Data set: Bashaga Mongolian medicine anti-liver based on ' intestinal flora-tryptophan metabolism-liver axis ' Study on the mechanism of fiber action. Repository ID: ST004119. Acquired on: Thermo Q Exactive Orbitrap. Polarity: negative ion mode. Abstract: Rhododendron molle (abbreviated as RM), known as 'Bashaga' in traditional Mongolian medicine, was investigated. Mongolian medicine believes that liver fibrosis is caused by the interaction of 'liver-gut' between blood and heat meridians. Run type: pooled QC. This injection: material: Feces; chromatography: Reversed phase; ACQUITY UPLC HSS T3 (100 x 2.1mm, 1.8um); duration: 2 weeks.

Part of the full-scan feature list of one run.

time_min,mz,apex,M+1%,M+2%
5.64,255.822,2.0e5,-,-
5.64,257.819,2.0e5,-,-
5.64,226.823,1.7e5,-,-
5.64,191.945,1.5e5,-,-
5.64,176.836,1.5e5,-,-
5.64,225.926,1.2e5,-,-
5.64,513.343,1.2e5,-,-
5.64,207.836,1.0e5,-,-
5.64,339.200,9.6e4,23,-
5.64,485.291,6.5e4,-,-
5.64,379.215,6.5e4,-,-
5.64,259.816,6.3e4,-,-
5.64,221.842,5.8e4,-,-
5.64,241.757,5.7e4,-,-
5.64,349.202,4.9e4,-,-
5.64,379.249,4.7e4,-,-
5.64,287.747,4.4e4,-,-
5.64,197.800,4.2e4,-,-
5.64,119.946,3.9e4,-,-
5.64,248.921,3.7e4,-,-
5.64,494.357,3.1e4,-,-
5.64,471.275,2.9e4,-,-
5.64,209.833,2.8e4,-,-
5.64,115.039,2.3e4,-,-
5.68,485.327,3.3e5,-,-
5.68,387.254,2.4e5,27,-
5.68,465.322,1.8e5,33,-
5.68,361.205,1.2e5,-,-
5.68,386.291,8.9e4,-,-
5.68,529.284,6.6e4,-,-
5.68,552.723,6.1e4,-,-
5.68,321.872,6.1e4,-,-
5.68,381.226,5.7e4,-,-
5.68,109.039,5.6e4,-,-
5.68,249.849,4.8e4,-,-
5.68,196.906,4.8e4,-,-
5.68,130.040,4.1e4,-,-
5.68,498.352,3.9e4,-,-
5.68,523.363,3.9e4,-,-
5.68,443.280,3.8e4,-,-
5.68,448.315,3.2e4,-,-
5.68,243.755,2.8e4,-,-
5.68,126.880,2.5e4,-,-
5.68,421.225,2.3e4,-,-
5.68,163.912,2.3e4,-,-
5.71,580.327,5.0e5,40,-
5.71,482.287,3.9e5,21,-
5.71,363.254,1.1e5,-,-
5.71,325.166,4.7e4,-,-
5.71,466.300,4.4e4,-,-
5.71,359.226,2.8e4,-,-
5.71,232.931,2.5e4,-,-
5.71,117.054,2.3e4,-,-
5.71,337.877,2.3e4,-,-
5.75,748.388,2.0e5,-,-
5.75,371.153,2.0e5,-,-
5.75,383.241,9.7e4,-,-
5.75,415.179,6.5e4,-,-
5.79,437.291,4.3e5,25,-
5.79,495.278,1.6e5,27,-
5.79,459.273,1.5e5,-,-
5.79,293.212,1.0e5,-,-
5.79,440.119,5.3e4,-,-
5.79,122.035,4.7e4,-,-
5.79,134.035,4.3e4,-,-
5.79,281.176,4.2e4,-,-
5.79,569.313,3.9e4,-,-
5.79,559.197,2.9e4,-,-
5.79,411.147,2.9e4,-,-
5.79,226.908,2.6e4,-,-
5.79,483.277,2.4e4,-,-
5.82,505.353,1.0e5,-,-
5.86,308.864,5.1e5,-,-
5.86,491.210,3.3e5,34,-
5.86,554.718,2.9e5,-,-
5.86,352.853,1.6e5,-,-
5.86,325.854,1.6e5,-,-
5.86,342.844,1.4e5,-,-
5.86,369.173,1.4e5,-,-
5.86,637.140,1.1e5,-,-
5.86,537.216,9.1e4,-,-
5.86,621.399,7.5e4,-,-
5.86,421.797,6.9e4,-,-
5.86,396.788,6.7e4,-,-
5.86,296.851,6.6e4,-,-
5.86,571.709,5.4e4,-,-
5.86,523.309,4.1e4,-,-
5.86,441.773,4.0e4,-,-
5.86,333.859,3.5e4,-,-
5.86,357.264,3.5e4,-,-
5.89,536.323,4.5e5,30,-
5.89,487.174,2.8e5,-,-
5.89,106.040,2.6e5,-,-
5.89,541.315,1.5e5,-,-
5.89,671.349,6.8e4,-,-
5.89,531.299,6.8e4,-,-
5.89,534.192,6.2e4,-,-
5.89,743.334,5.8e4,-,-
5.89,264.874,4.7e4,-,-
5.89,163.003,4.0e4,-,-
5.89,132.055,3.2e4,-,-
5.89,478.092,2.6e4,-,-
5.89,116.024,2.3e4,-,-
5.93,487.343,4.4e5,-,-
5.93,524.171,3.8e5,26,-
5.93,492.234,3.1e5,-,-
5.93,389.270,3.0e5,-,-
5.93,427.179,2.7e5,19,-
5.93,468.273,2.5e5,-,-
5.93,334.863,2.0e5,-,-
5.93,417.228,2.0e5,-,-
5.93,353.848,1.9e5,-,-
5.93,287.223,1.9e5,-,-
5.93,219.845,1.1e5,-,-
5.93,351.184,9.1e4,-,-
5.93,211.133,8.5e4,-,-
5.93,159.886,7.0e4,-,-
5.93,423.275,6.9e4,-,-
5.93,253.144,6.9e4,-,-
5.93,191.107,6.0e4,-,-
5.93,699.412,5.5e4,-,-
5.93,551.304,5.1e4,-,-
5.93,251.846,4.9e4,-,-
5.93,422.788,4.6e4,-,-
5.93,127.869,4.3e4,-,-
5.93,537.379,3.2e4,-,-
5.97,482.789,2.3e5,12,-
5.97,424.783,2.2e5,-,-
5.97,408.788,1.5e5,-,-
5.97,377.269,1.2e5,-,-
5.97,501.323,6.4e4,-,-
5.97,306.868,6.3e4,-,-
5.97,537.343,5.9e4,36,-
5.97,341.836,5.4e4,-,-
5.97,543.335,5.1e4,-,-
5.97,344.864,3.1e4,-,-
5.97,341.233,2.9e4,-,-
5.97,369.843,2.5e4,-,-
5.97,250.145,2.3e4,-,-
6.00,485.327,4.4e5,-,-
6.00,512.299,2.1e5,-,-
6.00,507.332,1.8e5,23,-
6.00,535.200,1.6e5,-,-
6.00,461.327,1.2e5,33,-
6.00,389.200,1.2e5,-,-
6.00,499.308,9.2e4,-,-
6.00,521.348,8.2e4,-,-
6.00,465.231,3.3e4,-,-
6.00,466.816,3.1e4,-,-
6.00,658.637,2.7e4,-,-
6.04,580.328,5.1e5,39,-
6.04,436.247,2.3e5,16,-
6.04,343.285,7.2e4,-,-
6.04,368.280,5.5e4,-,-
6.04,626.333,5.3e4,-,-
6.04,586.315,4.1e4,-,-
6.04,533.348,2.6e4,-,-
6.08,453.231,3.5e5,24,-
6.08,407.328,2.4e5,-,-
6.08,474.263,9.3e4,-,-
6.08,643.323,6.1e4,-,-
6.08,527.267,2.8e4,-,-
6.08,188.941,2.3e4,-,-
6.11,596.322,4.0e5,40,-
6.11,265.217,1.6e5,21,-
6.11,469.296,1.0e5,-,-
6.11,511.273,4.3e4,-,-
6.11,659.317,3.2e4,-,-
6.11,328.827,2.3e4,-,-
6.11,123.893,2.3e4,-,-
6.15,388.307,1.3e5,31,-
6.15,283.191,1.0e5,-,-
6.15,506.250,8.4e4,-,-
6.15,457.296,8.0e4,-,-
6.15,411.147,7.2e4,-,-
6.15,307.116,5.0e4,-,-
6.15,249.113,4.6e4,-,-
6.15,379.210,4.5e4,-,-
6.15,339.254,3.9e4,-,-
6.15,527.304,3.8e4,-,-
6.15,288.122,2.6e4,-,-
6.15,182.918,2.5e4,-,-
6.15,237.061,2.3e4,-,-
6.18,485.327,3.5e5,37,-
6.18,387.254,2.6e5,-,-
6.18,433.259,2.3e5,31,-
6.18,562.315,2.0e5,-,-
6.18,523.309,1.9e5,-,-
6.18,445.296,1.2e5,26,-
6.18,209.948,1.2e5,-,-
6.18,363.218,9.0e4,-,-
6.18,205.839,8.6e4,-,-
6.18,475.343,8.4e4,-,-
6.18,405.231,5.6e4,-,-
6.18,479.374,4.5e4,-,-
6.18,640.450,4.4e4,-,-
6.18,939.493,4.3e4,-,-
6.18,940.497,4.1e4,-,-
6.18,251.846,3.8e4,-,-
6.18,333.207,3.6e4,-,-
